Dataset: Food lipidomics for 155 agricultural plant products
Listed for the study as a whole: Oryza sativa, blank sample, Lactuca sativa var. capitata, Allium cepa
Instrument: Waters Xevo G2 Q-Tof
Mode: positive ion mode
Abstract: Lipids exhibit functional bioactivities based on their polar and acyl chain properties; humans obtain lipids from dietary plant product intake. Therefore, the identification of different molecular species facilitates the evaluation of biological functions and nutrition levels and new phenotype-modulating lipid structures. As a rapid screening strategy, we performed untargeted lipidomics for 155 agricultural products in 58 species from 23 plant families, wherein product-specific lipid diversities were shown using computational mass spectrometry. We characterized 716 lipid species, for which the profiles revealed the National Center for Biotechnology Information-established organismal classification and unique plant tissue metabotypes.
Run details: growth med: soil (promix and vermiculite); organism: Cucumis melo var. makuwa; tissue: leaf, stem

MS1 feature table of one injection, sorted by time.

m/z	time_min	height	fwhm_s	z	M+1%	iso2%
392.285	9.69	5.6e2	7	-	-	-
155.109	9.69	3.8e2	2	-	-	-
1006.892	9.69	1.0e3	5	1	88	-
155.118	9.69	7.1e2	9	-	-	-
872.568	9.69	1.2e3	5	-	-	-
689.493	9.69	5.7e2	5	-	-	-
690.508	9.70	7.0e2	2	1	46	-
1049.948	9.70	4.2e2	2	-	-	-
199.168	9.70	3.7e2	2	-	-	-
111.097	9.70	5.8e2	2	-	-	-
151.124	9.70	5.2e2	3	-	-	-
149.027	9.70	4.7e2	4	-	-	-
167.036	9.70	3.3e2	6	-	-	-
930.825	9.71	1.1e3	4	-	-	-
1100.899	9.71	5.0e2	6	-	-	-
1111.733	9.71	5.0e2	2	-	-	-
450.356	9.71	3.7e2	2	-	-	-
688.492	9.72	1.1e3	4	-	-	-
710.451	9.73	3.7e2	2	-	-	-
139.122	9.74	8.7e2	4	-	-	-
151.121	9.74	7.4e2	6	-	-	-
1137.967	9.74	6.1e2	7	-	-	-
712.483	9.74	4.3e2	8	-	-	-
170.152	9.74	3.5e2	6	-	-	-
1064.898	9.75	7.4e2	8	-	-	-
1112.734	9.75	6.6e2	4	-	-	-
922.870	9.75	4.1e2	7	-	-	-
171.147	9.75	4.0e2	9	-	-	-
730.467	9.75	3.8e2	4	-	-	-
747.602	9.76	1.5e3	8	1	62	-
1111.752	9.76	1.0e3	8	-	-	-
880.819	9.76	8.6e2	4	-	-	-
1109.741	9.76	7.7e2	5	-	-	-
1026.832	9.76	6.7e2	7	-	-	-
1090.913	9.76	5.3e2	4	-	-	-
894.529	9.76	3.6e2	3	-	-	-
908.807	9.76	3.4e2	4	-	-	-
537.432	9.76	9.0e2	2	-	-	-
1035.866	9.76	4.7e2	4	-	-	-
392.290	9.76	4.7e2	6	-	-	-
1110.723	9.76	4.5e2	5	-	-	-
1151.960	9.76	4.5e2	5	-	-	-
1110.775	9.76	4.1e2	5	-	-	-
167.032	9.76	3.6e2	10	-	-	-
1046.883	9.78	1.2e3	4	1	80	-
1091.933	9.78	9.8e2	5	-	-	-
1024.885	9.78	6.6e2	6	-	-	-
1025.852	9.78	6.4e2	3	-	-	-
1034.882	9.78	6.0e2	11	-	-	-
199.171	9.78	4.4e2	4	-	-	-
873.580	9.78	3.6e2	5	-	-	-
1136.947	9.79	1.0e3	3	-	-	-
128.105	9.79	7.6e2	6	-	-	-
1110.747	9.79	4.3e2	9	-	-	-
1050.893	9.79	3.8e2	4	-	-	-
1109.758	9.80	9.0e2	5	-	-	-
908.837	9.80	4.9e2	5	1	55	-
690.506	9.81	5.5e2	4	-	-	-
158.155	9.81	4.2e2	4	-	-	-
118.089	9.81	3.5e2	9	-	-	-
906.856	9.82	5.2e2	7	-	-	-
1090.954	9.83	3.6e2	6	-	-	-
982.859	9.84	6.5e2	5	-	-	-
1049.903	9.84	6.5e2	2	-	-	-
125.108	9.84	6.3e2	3	-	-	-
983.879	9.84	4.0e2	4	-	-	-
207.166	9.84	3.9e2	3	-	-	-
1111.725	9.85	5.1e2	4	-	-	-
170.130	9.86	1.4e3	9	-	-	-
147.934	9.86	9.2e2	6	-	-	-
872.565	9.86	8.9e2	2	-	-	-
183.149	9.86	8.0e2	6	-	-	-
893.561	9.86	5.1e2	2	-	-	-
982.896	9.86	4.4e2	1	-	-	-
713.478	9.86	4.2e2	2	-	-	-
241.204	9.86	3.5e2	2	-	-	-
714.500	9.86	6.4e2	9	-	-	-
1111.770	9.86	4.9e2	5	-	-	-
156.136	9.86	3.4e2	2	-	-	-
427.377	9.86	5.6e2	5	-	-	-
689.491	9.86	4.9e2	5	-	-	-
142.125	9.86	4.1e2	4	-	-	-
714.478	9.87	6.1e2	2	-	-	-
695.468	9.87	4.1e2	3	-	-	-
689.480	9.87	4.6e2	2	-	-	-
137.109	9.87	3.4e2	5	-	-	-
892.536	9.87	3.4e2	1	-	-	-
1048.880	9.87	3.3e2	1	-	-	-
114.092	9.88	1.0e3	5	-	-	-
251.190	9.88	3.9e2	2	-	-	-
1022.891	9.88	7.0e2	3	-	-	-
1502.419	9.88	6.2e2	2	-	-	-
756.552	9.88	4.7e2	2	-	-	-
712.470	9.88	4.3e2	2	-	-	-
688.486	9.89	1.2e3	5	-	-	-
170.153	9.89	7.1e2	2	-	-	-
536.437	9.89	9.9e2	7	1	53	-
1062.878	9.89	5.5e2	2	-	-	-
713.489	9.89	3.8e2	2	-	-	-
188.958	9.90	8.6e2	6	-	-	-
1503.429	9.90	4.3e2	1	-	-	-
197.170	9.90	3.6e2	2	-	-	-
129.103	9.90	7.1e2	6	-	-	-
151.125	9.90	7.0e2	2	-	-	-
1062.899	9.90	5.0e2	4	-	-	-
301.216	9.90	5.3e2	4	-	-	-
895.535	9.90	4.7e2	3	-	-	-
712.488	9.91	5.6e2	2	-	-	-
198.158	9.91	5.3e2	2	-	-	-
932.869	9.91	5.2e2	2	-	-	-
142.122	9.91	4.1e2	1	-	-	-
713.460	9.91	3.5e2	1	-	-	-
1501.384	9.92	1.4e3	2	-	-	-
112.113	9.92	3.5e2	3	-	-	-
155.118	9.93	6.4e2	5	-	-	-
810.774	9.93	4.6e2	1	-	-	-
671.461	9.93	3.5e2	5	-	-	-
170.126	9.93	1.4e3	3	-	-	-
1502.396	9.93	8.3e2	4	1	52	-
149.934	9.93	8.3e2	2	-	-	-
847.800	9.93	5.2e2	2	1	46	-
1021.834	9.93	5.0e2	2	-	-	-
149.017	9.93	3.7e2	2	-	-	-
1498.400	9.94	9.3e2	2	-	-	-
114.093	9.94	5.7e2	4	-	-	-
1500.450	9.94	5.6e2	3	-	-	-
712.466	9.94	4.1e2	4	-	-	-
1498.411	9.94	9.8e2	4	1	146	-
167.037	9.94	4.0e2	6	-	-	-
427.387	9.94	3.7e2	2	-	-	-
941.884	9.94	4.5e2	2	-	-	-
1501.413	9.95	1.5e3	5	-	-	-
846.808	9.95	8.6e2	3	-	-	-
933.870	9.95	5.8e2	5	1	67	-
894.551	9.95	4.2e2	3	-	-	-
1502.364	9.95	8.4e2	2	-	-	-
111.094	9.95	7.5e2	2	-	-	-
1503.414	9.95	5.9e2	2	-	-	-
217.111	9.95	4.9e2	2	-	-	-
713.481	9.95	4.2e2	3	-	-	-
199.169	9.96	3.4e2	3	-	-	-
183.150	9.96	7.5e2	5	-	-	-
714.473	9.96	4.6e2	2	-	-	-
987.720	9.96	4.3e2	2	-	-	-
1500.408	9.97	1.5e3	5	-	-	-
893.540	9.97	1.1e3	15	-	-	-
872.572	9.97	7.8e2	7	-	-	-
758.571	9.97	5.8e2	2	-	-	-
941.860	9.97	4.1e2	2	-	-	-
279.165	9.97	3.9e2	2	-	-	-
932.858	9.97	9.5e2	5	-	-	-
1498.394	9.97	8.0e2	1	-	-	-
1439.432	9.97	6.5e2	2	-	-	-
151.120	9.97	5.4e2	3	-	-	-
895.834	9.97	3.9e2	3	-	-	-
158.153	9.97	3.7e2	5	-	-	-
301.224	9.97	3.4e2	2	-	-	-
190.957	9.98	1.0e3	5	-	-	-
824.768	9.98	5.3e2	2	-	-	-
537.445	9.98	5.0e2	3	-	-	-
757.549	9.98	4.7e2	2	-	-	-
714.506	9.98	3.7e2	2	-	-	-
859.799	9.98	1.5e3	2	-	-	-
1499.468	9.98	5.3e2	2	-	-	-
450.348	9.98	4.5e2	4	-	-	-
217.113	9.98	3.8e2	1	-	-	-
188.955	9.98	8.6e2	3	-	-	-
989.718	9.98	4.9e2	3	-	-	-
171.152	9.98	4.6e2	3	-	-	-
949.676	9.98	3.8e2	2	-	-	-
688.490	9.99	1.6e3	11	-	-	-
392.289	9.99	6.0e2	7	-	-	-
573.479	9.99	5.6e2	1	-	-	-
129.101	9.99	5.2e2	6	-	-	-
939.859	9.99	8.7e2	4	-	-	-
756.548	9.99	7.8e2	4	-	-	-
860.807	9.99	6.8e2	3	-	-	-
757.562	9.99	3.9e2	3	-	-	-
689.493	10.00	6.3e2	5	-	-	-
940.875	10.00	6.2e2	2	-	-	-
1021.861	10.00	5.0e2	1	-	-	-
716.519	10.00	4.4e2	3	-	-	-
778.518	10.00	3.7e2	2	-	-	-
129.105	10.01	5.8e2	3	-	-	-
338.334	10.01	3.5e2	3	-	-	-
712.483	10.01	6.3e2	3	-	-	-
114.090	10.01	6.0e2	3	-	-	-
1020.868	10.01	5.5e2	3	1	71	-
156.137	10.01	4.3e2	3	-	-	-
690.507	10.02	9.5e2	10	-	-	-
1500.415	10.02	8.0e2	1	-	-	-
139.123	10.02	6.6e2	6	-	-	-
142.123	10.02	4.9e2	4	-	-	-
151.123	10.02	4.6e2	1	-	-	-
207.157	10.02	4.6e2	3	-	-	-
758.559	10.02	4.5e2	3	-	-	-
893.531	10.02	9.3e2	3	-	-	-
958.877	10.02	5.6e2	2	-	-	-
537.435	10.02	5.3e2	2	-	-	-
895.549	10.02	4.4e2	5	-	-	-
